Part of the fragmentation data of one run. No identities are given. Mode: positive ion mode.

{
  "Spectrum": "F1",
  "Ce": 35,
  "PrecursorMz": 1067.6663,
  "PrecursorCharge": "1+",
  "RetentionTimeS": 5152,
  "peakList": [[1050.757, 100], [570.518, 69], [370.731, 32], [781.635, 22], [1051.581, 21], [910.591, 18], [497.233, 17], [807.014, 16], [764.641, 12], [1061.481, 10]]
}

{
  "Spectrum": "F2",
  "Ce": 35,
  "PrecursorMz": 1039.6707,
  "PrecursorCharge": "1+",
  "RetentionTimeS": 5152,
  "peakList": [[521.340, 100], [520.384, 54], [503.486, 34], [522.345, 30], [535.441, 15], [688.359, 14], [504.458, 13], [838.028, 12], [1023.766, 12], [704.371, 9], [908.608, 8], [502.234, 7], [810.858, 6], [703.331, 6], [622.640, 6], [793.349, 6], [534.321, 6], [928.708, 6], [450.548, 5], [794.238, 4], [829.502, 4], [891.825, 4], [687.269, 4], [538.103, 3], [686.594, 3], [509.429, 3], [469.469, 3], [308.021, 3]]
}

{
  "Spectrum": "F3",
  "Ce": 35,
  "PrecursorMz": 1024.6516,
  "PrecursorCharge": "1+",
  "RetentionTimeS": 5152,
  "peakList": [[1006.547, 100], [685.472, 93], [893.587, 22], [566.354, 15], [796.564, 14], [988.583, 14], [667.467, 11], [665.316, 8], [911.455, 7], [875.203, 7], [536.287, 6], [780.411, 6], [441.434, 6], [453.101, 5], [554.487, 5], [865.330, 5], [909.509, 5], [647.460, 5], [340.074, 5], [548.307, 4], [423.258, 3], [552.349, 3]]
}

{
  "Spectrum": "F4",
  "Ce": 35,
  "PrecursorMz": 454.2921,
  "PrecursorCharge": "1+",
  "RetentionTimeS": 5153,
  "peakList": [[436.206, 100], [313.302, 42], [393.241, 4]]
}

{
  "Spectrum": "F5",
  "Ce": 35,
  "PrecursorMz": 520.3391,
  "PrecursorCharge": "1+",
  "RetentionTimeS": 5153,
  "peakList": [[502.422, 100], [184.009, 75], [503.437, 32], [185.112, 6]]
}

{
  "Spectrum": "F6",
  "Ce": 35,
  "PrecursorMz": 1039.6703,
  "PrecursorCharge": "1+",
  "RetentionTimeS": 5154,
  "peakList": [[521.324, 100], [522.471, 81], [704.358, 69], [520.265, 62], [503.325, 35], [504.426, 20], [686.611, 13], [1023.653, 12], [457.445, 12], [502.203, 10], [982.426, 7], [863.544, 7], [534.328, 7], [928.589, 6], [308.871, 6], [910.491, 6], [705.405, 5], [687.428, 5], [755.288, 5], [556.497, 4], [535.343, 3], [927.482, 3], [775.558, 3]]
}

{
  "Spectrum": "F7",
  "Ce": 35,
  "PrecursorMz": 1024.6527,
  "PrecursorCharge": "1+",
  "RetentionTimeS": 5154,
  "peakList": [[685.491, 100], [1006.633, 96], [566.436, 19], [665.216, 18], [988.581, 17], [893.450, 16], [875.377, 13], [536.271, 11], [796.353, 10], [441.474, 10], [548.086, 8], [911.154, 7], [649.444, 5], [909.834, 5], [903.402, 5], [762.367, 4], [780.372, 4], [453.237, 4], [798.579, 4], [518.411, 4], [489.362, 3], [1006.029, 3], [526.058, 3]]
}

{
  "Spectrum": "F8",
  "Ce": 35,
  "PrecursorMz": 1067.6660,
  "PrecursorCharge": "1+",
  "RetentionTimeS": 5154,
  "peakList": [[1009.562, 100], [1010.859, 80], [1051.838, 79], [744.545, 59], [1050.690, 51], [579.393, 44], [948.290, 41], [920.810, 33], [760.677, 31], [997.906, 30], [728.637, 30], [958.063, 30], [915.265, 28], [832.352, 27], [475.310, 16]]
}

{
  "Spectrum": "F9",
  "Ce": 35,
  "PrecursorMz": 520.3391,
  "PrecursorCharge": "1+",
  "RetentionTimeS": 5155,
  "peakList": [[502.436, 100], [183.989, 84], [503.490, 51], [185.069, 9]]
}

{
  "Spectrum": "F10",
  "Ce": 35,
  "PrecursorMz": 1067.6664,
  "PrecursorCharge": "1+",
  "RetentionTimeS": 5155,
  "peakList": [[1051.623, 100], [967.188, 42], [959.016, 42], [1007.944, 31], [606.399, 28], [722.435, 21], [526.520, 19], [904.171, 17], [708.596, 16], [709.672, 16], [826.454, 15], [639.624, 13], [438.866, 12], [997.534, 10], [679.572, 10], [1010.845, 9], [433.054, 7], [999.054, 6]]
}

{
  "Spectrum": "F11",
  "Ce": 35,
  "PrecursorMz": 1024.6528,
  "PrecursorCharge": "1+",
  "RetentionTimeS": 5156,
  "peakList": [[685.504, 100], [1006.655, 77], [893.536, 46], [988.748, 24], [566.401, 24], [665.475, 22], [435.300, 15], [796.762, 11], [875.483, 9], [295.924, 8], [554.372, 7], [453.366, 6], [584.276, 6], [537.493, 6], [671.460, 6], [911.681, 6], [667.514, 5], [777.919, 5], [568.389, 5], [873.448, 4], [798.326, 4], [752.298, 4], [508.178, 4], [683.699, 4], [342.239, 4], [550.410, 4], [441.474, 3], [865.601, 3]]
}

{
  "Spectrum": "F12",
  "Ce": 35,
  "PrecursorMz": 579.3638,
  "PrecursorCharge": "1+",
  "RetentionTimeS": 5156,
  "peakList": [[399.297, 100], [398.234, 86], [452.657, 10], [562.159, 7], [268.254, 5], [370.153, 4], [381.226, 4]]
}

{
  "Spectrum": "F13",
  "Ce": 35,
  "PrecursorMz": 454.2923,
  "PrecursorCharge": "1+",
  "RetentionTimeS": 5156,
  "peakList": [[436.275, 100], [313.299, 42], [393.109, 4]]
}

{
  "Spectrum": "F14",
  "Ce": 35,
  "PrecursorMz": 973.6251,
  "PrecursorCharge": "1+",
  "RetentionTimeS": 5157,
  "peakList": [[796.753, 100], [854.257, 63], [779.513, 55], [520.295, 53], [884.107, 50], [887.529, 44], [907.775, 42], [825.622, 37], [919.894, 30], [721.401, 30], [856.453, 24], [808.937, 23], [875.117, 17], [826.807, 9]]
}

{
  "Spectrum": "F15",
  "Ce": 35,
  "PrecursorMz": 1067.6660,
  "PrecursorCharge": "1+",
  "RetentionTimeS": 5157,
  "peakList": [[660.129, 100], [961.111, 49], [558.155, 19], [520.237, 18], [1051.215, 16], [682.614, 13], [521.603, 10], [993.389, 8], [563.563, 7]]
}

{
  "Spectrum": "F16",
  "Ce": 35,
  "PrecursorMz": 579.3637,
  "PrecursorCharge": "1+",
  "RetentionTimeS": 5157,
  "peakList": [[398.246, 100], [399.295, 64], [371.082, 4], [369.960, 4], [380.255, 3]]
}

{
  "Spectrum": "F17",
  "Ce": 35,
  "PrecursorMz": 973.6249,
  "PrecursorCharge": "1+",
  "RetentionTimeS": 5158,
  "peakList": [[842.983, 100], [673.385, 75], [520.222, 73], [379.278, 59], [913.671, 40], [759.393, 35], [860.402, 31], [429.110, 31], [856.749, 28], [807.574, 28], [877.181, 17], [523.553, 13], [533.409, 11]]
}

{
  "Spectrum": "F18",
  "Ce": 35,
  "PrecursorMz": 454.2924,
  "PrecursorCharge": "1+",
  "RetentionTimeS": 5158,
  "peakList": [[436.208, 100], [437.176, 48], [313.323, 43], [314.390, 21], [393.188, 4], [394.196, 3]]
}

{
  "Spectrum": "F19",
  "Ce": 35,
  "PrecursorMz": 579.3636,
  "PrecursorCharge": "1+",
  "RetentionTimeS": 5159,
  "peakList": [[398.292, 100], [399.377, 76], [371.139, 10], [380.361, 4], [268.170, 3], [543.085, 3], [370.134, 3]]
}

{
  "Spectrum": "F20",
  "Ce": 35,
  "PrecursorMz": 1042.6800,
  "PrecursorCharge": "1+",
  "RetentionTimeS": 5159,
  "peakList": [[521.278, 100], [522.441, 89], [503.357, 29], [520.134, 29], [502.330, 21], [705.511, 19], [980.645, 17], [814.281, 17], [706.766, 16], [648.138, 15], [703.248, 15], [1024.367, 14], [667.660, 14], [983.846, 11], [910.786, 10], [838.727, 10], [830.841, 9], [504.520, 9], [488.715, 6], [536.688, 6], [400.773, 5], [608.540, 5], [535.703, 5], [701.121, 4], [646.255, 4], [555.311, 4]]
}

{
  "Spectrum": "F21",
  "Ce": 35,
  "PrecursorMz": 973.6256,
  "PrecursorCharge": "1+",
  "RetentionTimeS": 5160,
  "peakList": [[808.763, 100], [802.285, 47], [954.908, 47], [914.018, 32], [520.287, 30], [858.306, 27], [638.307, 17], [768.623, 17], [955.652, 15], [692.005, 14], [675.850, 13], [786.782, 12], [587.321, 11]]
}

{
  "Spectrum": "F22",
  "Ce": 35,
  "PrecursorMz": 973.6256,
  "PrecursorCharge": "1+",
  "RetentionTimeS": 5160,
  "peakList": [[957.842, 100], [506.519, 65], [520.738, 61], [662.682, 34], [488.352, 26], [849.556, 23], [926.218, 23], [827.592, 21]]
}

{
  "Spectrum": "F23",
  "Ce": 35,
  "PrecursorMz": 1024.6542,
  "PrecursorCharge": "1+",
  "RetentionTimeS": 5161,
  "peakList": [[1007.613, 100], [686.400, 57], [894.663, 25], [685.509, 24], [989.529, 17], [520.253, 15], [567.427, 13], [665.314, 12], [1006.565, 11], [536.651, 8], [866.608, 8], [830.229, 7], [666.353, 7], [664.305, 7], [662.966, 6], [566.596, 6], [553.943, 5], [413.413, 5], [797.658, 5], [910.290, 5], [584.574, 5], [893.707, 4], [876.779, 4], [573.447, 4], [892.797, 4], [972.812, 4], [667.678, 4], [896.714, 4]]
}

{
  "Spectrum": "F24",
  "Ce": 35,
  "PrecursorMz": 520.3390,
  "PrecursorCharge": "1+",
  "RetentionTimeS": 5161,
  "peakList": [[503.412, 100], [184.082, 74], [504.388, 70], [185.012, 22], [185.974, 12]]
}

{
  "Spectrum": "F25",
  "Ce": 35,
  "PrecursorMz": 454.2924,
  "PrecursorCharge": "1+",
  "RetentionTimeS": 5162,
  "peakList": [[436.218, 100], [313.321, 46], [437.268, 41], [314.391, 17], [393.300, 3]]
}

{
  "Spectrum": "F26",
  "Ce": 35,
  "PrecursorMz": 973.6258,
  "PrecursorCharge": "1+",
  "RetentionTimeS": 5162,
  "peakList": [[914.590, 100], [745.668, 54], [957.029, 27], [578.498, 25], [831.921, 23], [793.652, 18], [889.299, 11]]
}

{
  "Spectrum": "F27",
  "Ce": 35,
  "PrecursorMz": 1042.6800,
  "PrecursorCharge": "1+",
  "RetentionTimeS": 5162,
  "peakList": [[521.365, 100], [522.376, 60], [520.295, 58], [504.464, 33], [502.695, 23], [503.451, 21], [705.348, 18], [523.424, 16], [706.526, 11], [1024.800, 10], [537.436, 9], [704.172, 8], [703.152, 8], [505.474, 6], [719.305, 6], [534.214, 5], [1023.729, 5], [600.481, 4], [687.451, 3], [488.798, 3]]
}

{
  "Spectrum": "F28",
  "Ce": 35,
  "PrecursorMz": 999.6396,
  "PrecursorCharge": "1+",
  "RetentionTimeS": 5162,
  "peakList": [[940.564, 100], [566.628, 65], [674.397, 50], [520.681, 39], [982.556, 23], [874.373, 16], [592.434, 14], [652.489, 14]]
}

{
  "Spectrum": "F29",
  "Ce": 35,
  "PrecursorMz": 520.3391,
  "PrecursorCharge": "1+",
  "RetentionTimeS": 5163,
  "peakList": [[504.396, 100], [183.998, 42], [185.072, 16], [186.090, 12], [502.663, 6]]
}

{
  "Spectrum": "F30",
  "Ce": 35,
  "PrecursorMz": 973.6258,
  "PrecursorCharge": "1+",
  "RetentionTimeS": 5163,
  "peakList": [[607.689, 100], [965.488, 96], [742.458, 68], [343.077, 41], [926.120, 28], [730.459, 26], [547.310, 22], [918.545, 20]]
}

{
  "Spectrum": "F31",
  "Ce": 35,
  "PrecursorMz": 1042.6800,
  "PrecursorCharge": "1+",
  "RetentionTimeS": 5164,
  "peakList": [[521.320, 100], [520.256, 65], [522.302, 64], [503.538, 44], [502.505, 24], [1024.775, 14], [535.412, 10], [703.464, 9], [536.652, 9], [705.373, 9], [523.409, 9], [504.578, 7], [704.435, 6], [588.735, 5], [984.017, 4], [645.480, 4], [688.397, 4], [602.460, 3], [881.166, 3], [730.259, 3]]
}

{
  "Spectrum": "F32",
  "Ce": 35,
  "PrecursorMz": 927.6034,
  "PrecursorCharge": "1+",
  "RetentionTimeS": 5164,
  "peakList": [[908.719, 100], [788.097, 73], [681.183, 73], [795.839, 57], [894.213, 46], [787.493, 44], [837.519, 40], [903.754, 34], [683.435, 33], [883.544, 33], [822.735, 29], [762.502, 29], [582.374, 27], [572.367, 24], [918.768, 23], [707.723, 23], [885.415, 22], [615.872, 22], [668.443, 21], [790.989, 20], [891.469, 20], [889.553, 18], [564.219, 14], [909.738, 13]]
}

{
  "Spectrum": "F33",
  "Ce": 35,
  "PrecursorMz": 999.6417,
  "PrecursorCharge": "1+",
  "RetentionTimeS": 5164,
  "peakList": [[927.795, 100], [841.582, 58], [980.553, 41], [981.765, 33], [970.732, 25], [920.876, 21], [872.584, 13], [529.236, 12], [701.568, 12], [824.717, 9], [982.539, 9], [512.614, 8], [612.390, 5]]
}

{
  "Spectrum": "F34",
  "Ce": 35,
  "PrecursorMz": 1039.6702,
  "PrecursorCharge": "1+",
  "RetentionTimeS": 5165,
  "peakList": [[520.403, 100], [502.491, 42], [703.390, 21], [534.471, 10], [980.710, 4]]
}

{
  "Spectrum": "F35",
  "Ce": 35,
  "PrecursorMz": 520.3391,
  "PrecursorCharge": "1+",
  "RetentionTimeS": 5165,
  "peakList": [[504.514, 100], [503.407, 81], [183.989, 70], [184.997, 28], [186.026, 14]]
}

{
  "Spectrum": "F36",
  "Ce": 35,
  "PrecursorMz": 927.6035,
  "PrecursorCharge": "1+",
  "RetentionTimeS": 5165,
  "peakList": [[909.651, 100], [620.687, 100], [582.267, 87], [681.447, 75], [906.528, 63], [866.199, 51], [540.047, 34], [293.006, 33], [485.218, 27], [591.368, 26], [572.645, 24], [602.668, 23], [695.518, 22], [468.944, 20], [841.006, 19], [655.669, 18], [705.595, 18], [619.445, 14], [666.703, 7]]
}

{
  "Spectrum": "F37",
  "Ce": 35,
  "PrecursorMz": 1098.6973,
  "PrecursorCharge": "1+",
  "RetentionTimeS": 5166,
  "peakList": [[1084.572, 100], [620.890, 59], [1037.326, 41], [750.052, 39], [929.106, 36], [477.904, 34], [817.600, 32], [772.705, 32], [952.790, 28], [766.689, 26], [739.746, 26], [1019.818, 25], [1010.901, 20], [1080.590, 17], [710.749, 16], [962.410, 9], [694.538, 8]]
}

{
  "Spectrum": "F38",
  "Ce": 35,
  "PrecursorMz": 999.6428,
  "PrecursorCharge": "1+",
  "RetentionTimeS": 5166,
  "peakList": [[981.321, 100], [801.466, 65], [527.326, 37], [836.732, 25], [837.370, 25], [796.431, 24], [964.036, 20], [901.578, 15], [347.711, 13], [661.409, 12]]
}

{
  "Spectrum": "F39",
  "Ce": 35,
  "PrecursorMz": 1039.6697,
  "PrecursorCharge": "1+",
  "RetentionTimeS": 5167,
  "peakList": [[520.293, 100], [502.367, 33], [703.513, 13], [534.393, 7], [980.412, 4]]
}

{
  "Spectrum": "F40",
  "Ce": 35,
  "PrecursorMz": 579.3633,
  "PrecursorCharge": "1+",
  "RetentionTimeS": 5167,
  "peakList": [[398.315, 100], [370.079, 10], [380.346, 4]]
}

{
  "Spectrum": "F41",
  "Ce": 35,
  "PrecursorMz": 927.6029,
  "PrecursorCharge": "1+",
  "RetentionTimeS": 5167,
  "peakList": [[572.479, 100], [681.317, 98], [762.243, 70], [837.948, 57], [910.105, 57], [582.249, 54], [725.314, 50], [735.347, 38], [578.596, 27], [621.560, 23], [458.554, 23], [786.294, 21], [525.392, 18], [876.276, 17], [787.477, 15], [778.163, 14], [648.410, 14], [870.685, 13], [753.582, 12], [875.588, 10], [741.660, 10], [517.300, 9], [714.367, 9], [670.513, 5], [681.952, 5], [451.986, 4]]
}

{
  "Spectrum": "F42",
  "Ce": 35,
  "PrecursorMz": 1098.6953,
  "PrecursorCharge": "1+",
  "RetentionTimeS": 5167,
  "peakList": [[799.124, 100], [1080.647, 42], [927.689, 35], [826.581, 33], [1062.852, 25], [971.205, 22], [741.975, 20], [547.963, 20], [1016.307, 15], [920.973, 12], [802.639, 10], [619.877, 10], [819.002, 10], [615.725, 9], [540.686, 8]]
}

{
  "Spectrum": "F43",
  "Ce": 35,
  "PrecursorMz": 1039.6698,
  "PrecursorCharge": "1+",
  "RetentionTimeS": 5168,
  "peakList": [[520.403, 100], [502.494, 34], [703.304, 13], [534.382, 7], [980.634, 4]]
}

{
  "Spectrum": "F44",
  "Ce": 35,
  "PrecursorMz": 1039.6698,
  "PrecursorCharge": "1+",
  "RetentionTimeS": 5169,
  "peakList": [[520.288, 100], [502.431, 31], [521.306, 22], [703.377, 20], [503.518, 8], [534.386, 6], [704.479, 3]]
}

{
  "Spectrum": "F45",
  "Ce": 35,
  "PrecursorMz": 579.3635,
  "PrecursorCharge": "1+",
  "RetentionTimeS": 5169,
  "peakList": [[398.175, 100], [370.174, 8], [268.335, 4]]
}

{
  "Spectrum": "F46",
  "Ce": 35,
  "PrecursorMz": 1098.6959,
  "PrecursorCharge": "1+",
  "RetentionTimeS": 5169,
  "peakList": [[537.472, 100], [895.919, 93], [772.262, 88], [1053.009, 82], [311.869, 48], [862.697, 41], [844.814, 19]]
}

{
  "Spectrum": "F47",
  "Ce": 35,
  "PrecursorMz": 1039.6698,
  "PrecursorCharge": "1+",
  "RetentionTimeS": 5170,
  "peakList": [[520.329, 100], [502.444, 33], [521.365, 32], [703.393, 14], [503.542, 11], [704.292, 5], [534.316, 5], [980.532, 4], [535.426, 3]]
}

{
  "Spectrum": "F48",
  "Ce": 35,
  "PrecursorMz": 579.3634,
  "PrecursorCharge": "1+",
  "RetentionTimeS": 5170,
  "peakList": [[398.237, 100], [370.245, 7], [268.264, 3]]
}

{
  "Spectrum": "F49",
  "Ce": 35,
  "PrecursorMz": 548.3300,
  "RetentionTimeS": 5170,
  "peakList": [[530.265, 100], [337.420, 57], [212.004, 7]]
}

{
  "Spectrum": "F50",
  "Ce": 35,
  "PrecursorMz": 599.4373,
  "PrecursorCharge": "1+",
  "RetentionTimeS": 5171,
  "peakList": [[412.197, 100], [426.396, 85], [572.882, 37], [563.410, 32], [262.168, 29], [550.330, 27], [582.474, 25], [263.260, 24], [188.890, 12], [398.183, 10], [476.319, 9], [445.395, 8], [482.573, 8], [581.649, 8], [305.773, 7], [184.961, 6], [568.838, 6], [186.058, 5], [221.225, 5], [402.148, 4], [182.109, 4], [232.897, 3], [401.036, 3]]
}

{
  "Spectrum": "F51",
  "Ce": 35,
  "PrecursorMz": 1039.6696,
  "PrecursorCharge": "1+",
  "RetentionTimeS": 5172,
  "peakList": [[520.336, 100], [502.357, 38], [521.371, 30], [703.321, 14], [503.503, 11], [704.362, 7], [534.350, 5], [980.501, 4]]
}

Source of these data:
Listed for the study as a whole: food metagenome, blank sample
MS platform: LTQ-FT (Thermo Fisher Scientific)
Sample: food: Natto; organism: food metagenome
Project: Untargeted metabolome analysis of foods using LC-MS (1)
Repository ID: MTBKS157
